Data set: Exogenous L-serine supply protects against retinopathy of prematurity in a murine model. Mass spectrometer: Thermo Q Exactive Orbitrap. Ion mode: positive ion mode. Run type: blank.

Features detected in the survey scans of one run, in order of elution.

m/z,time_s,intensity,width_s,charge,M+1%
123.5942,1409,3.7e4,18,-,-
136.1024,1409,1.0e4,36,-,-
242.8776,1409,7.0e3,11,-,-
135.1012,1409,6.4e3,50,-,-
229.1539,1410,1.2e4,24,-,-
175.1614,1410,6.3e3,11,-,-
73.0653,1410,6.1e3,23,-,-
128.0704,1413,2.6e4,141,-,-
83.0860,1413,6.1e3,22,-,-
252.9963,1415,6.1e3,17,-,-
280.9277,1416,1.1e4,145,-,-
146.1647,1416,1.1e4,366,-,-
324.8587,1417,6.6e3,59,-,-
260.1960,1419,1.5e4,37,-,-
74.0852,1420,1.3e4,79,-,-
218.9067,1420,8.4e3,121,-,-
164.1277,1420,6.6e3,29,-,-
154.1334,1420,6.1e3,28,-,-
218.8948,1421,2.7e4,138,-,-
112.0758,1421,6.0e3,25,-,-
206.0241,1423,1.2e4,155,-,-
90.0554,1423,6.0e3,14,-,-
169.1330,1426,7.5e3,40,-,-
74.0856,1428,1.1e4,26,-,-
171.0992,1428,6.9e3,192,-,-
250.8833,1428,6.3e3,65,-,-
179.0631,1430,6.9e3,83,-,-
316.8580,1431,1.8e4,120,-,-
256.8913,1431,1.5e4,84,-,-
247.0213,1431,1.0e4,262,-,-
202.8851,1431,6.8e3,98,-,-
178.9024,1432,1.7e4,143,-,-
299.0189,1432,6.8e3,22,-,-
310.8499,1432,6.3e3,86,-,-
258.8804,1434,7.2e3,112,-,-
322.8464,1437,1.1e4,68,-,-
382.3151,1437,7.2e3,30,-,-
156.1015,1437,6.9e3,126,-,-
242.1046,1437,5.9e3,54,-,-
234.9095,1438,1.6e4,178,-,-
